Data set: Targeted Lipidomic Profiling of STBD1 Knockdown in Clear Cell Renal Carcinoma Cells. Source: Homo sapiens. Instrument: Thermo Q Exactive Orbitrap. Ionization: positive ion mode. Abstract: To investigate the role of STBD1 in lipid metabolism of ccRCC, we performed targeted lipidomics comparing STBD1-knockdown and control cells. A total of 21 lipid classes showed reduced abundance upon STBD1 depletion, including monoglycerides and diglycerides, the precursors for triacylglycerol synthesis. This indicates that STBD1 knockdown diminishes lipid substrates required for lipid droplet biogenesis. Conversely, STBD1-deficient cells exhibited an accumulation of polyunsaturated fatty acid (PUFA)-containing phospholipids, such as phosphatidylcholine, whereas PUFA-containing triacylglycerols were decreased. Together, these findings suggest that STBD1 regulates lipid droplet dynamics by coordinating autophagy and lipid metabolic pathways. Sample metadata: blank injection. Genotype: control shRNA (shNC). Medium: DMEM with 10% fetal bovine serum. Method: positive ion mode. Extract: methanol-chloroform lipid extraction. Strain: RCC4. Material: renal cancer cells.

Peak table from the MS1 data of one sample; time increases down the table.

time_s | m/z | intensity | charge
264 | 436.341 | 5.2e4 | -
264 | 549.416 | 3.6e4 | 2
264 | 336.312 | 1.8e4 | -
265 | 453.168 | 3.8e4 | -
267 | 478.424 | 1.6e5 | 1
267 | 352.108 | 1.5e5 | -
267 | 401.342 | 3.8e4 | -
267 | 957.215 | 2.8e4 | -
267 | 278.209 | 2.5e4 | -
267 | 657.827 | 2.3e4 | 3
267 | 741.217 | 1.9e4 | -
268 | 372.293 | 1.6e5 | 1
268 | 955.710 | 9.1e4 | 1
268 | 256.227 | 5.3e4 | -
268 | 706.859 | 2.6e4 | 3
268 | 272.222 | 2.1e4 | -
268 | 406.389 | 2.0e4 | -
268 | 452.314 | 1.8e4 | -
270 | 393.298 | 5.0e4 | 1
270 | 527.404 | 2.8e4 | 2
272 | 691.849 | 2.2e4 | -
273 | 566.440 | 4.7e4 | 1
273 | 637.810 | 1.9e4 | -
275 | 956.212 | 9.4e4 | -
277 | 505.390 | 2.1e4 | 2
280 | 217.104 | 3.0e4 | -
282 | 272.969 | 4.3e4 | -
282 | 208.133 | 3.0e4 | -
282 | 740.882 | 2.9e4 | -
282 | 677.174 | 2.5e4 | 3
282 | 322.887 | 2.3e4 | -
282 | 339.289 | 2.2e4 | -
283 | 439.214 | 2.0e5 | -
283 | 726.206 | 3.2e4 | -
283 | 420.885 | 3.2e4 | -
283 | 1061.659 | 2.9e4 | -
283 | 327.216 | 2.2e4 | -
283 | 267.232 | 2.0e4 | -
283 | 353.112 | 1.8e4 | -
285 | 441.355 | 3.8e5 | 1
285 | 664.352 | 1.1e5 | -
285 | 419.373 | 9.2e4 | 1
285 | 986.234 | 4.2e4 | -
285 | 239.164 | 2.4e4 | -
285 | 294.939 | 2.1e4 | -
285 | 227.164 | 1.9e4 | -
285 | 241.143 | 1.9e4 | -
285 | 208.169 | 1.8e4 | -
286 | 694.400 | 4.1e5 | 1
286 | 681.367 | 2.3e5 | 1
286 | 1279.571 | 5.1e4 | 1
286 | 557.807 | 3.8e4 | -
286 | 750.048 | 3.8e4 | -
286 | 654.332 | 3.4e4 | -
286 | 711.279 | 3.4e4 | -
286 | 600.436 | 3.3e4 | -
286 | 696.310 | 3.2e4 | -
286 | 601.390 | 3.1e4 | -
286 | 540.026 | 3.0e4 | -
286 | 701.957 | 2.9e4 | -
286 | 254.899 | 2.5e4 | -
286 | 536.165 | 2.4e4 | -
286 | 642.238 | 2.4e4 | -
286 | 486.868 | 2.3e4 | -
286 | 327.201 | 2.3e4 | -
286 | 666.461 | 2.2e4 | -
286 | 284.870 | 2.1e4 | -
286 | 236.164 | 1.9e4 | -
286 | 291.272 | 1.8e4 | -
288 | 679.364 | 3.4e5 | -
288 | 565.248 | 1.3e5 | 1
288 | 663.502 | 6.5e4 | -
288 | 736.447 | 4.7e4 | -
288 | 294.888 | 3.6e4 | -
288 | 711.196 | 3.5e4 | -
288 | 724.405 | 3.3e4 | -
288 | 662.337 | 3.3e4 | -
288 | 760.229 | 3.1e4 | -
288 | 251.164 | 3.0e4 | -
288 | 276.196 | 2.6e4 | -
288 | 217.195 | 2.5e4 | -
288 | 738.425 | 2.3e4 | -
288 | 356.352 | 2.2e4 | -
288 | 406.254 | 2.1e4 | -
288 | 233.153 | 2.1e4 | -
288 | 227.200 | 2.0e4 | -
288 | 213.148 | 1.8e4 | -
290 | 427.471 | 8.6e4 | -
290 | 641.346 | 4.3e4 | -
290 | 440.217 | 3.3e4 | -
290 | 637.305 | 2.5e4 | -
290 | 290.211 | 2.1e4 | -
290 | 221.190 | 1.8e4 | -
291 | 407.386 | 4.3e5 | 1
291 | 557.562 | 8.5e4 | 1
291 | 425.198 | 6.5e4 | -
291 | 440.447 | 5.7e4 | -
291 | 483.409 | 2.7e4 | -
291 | 593.396 | 2.6e4 | -
291 | 261.131 | 2.1e4 | -
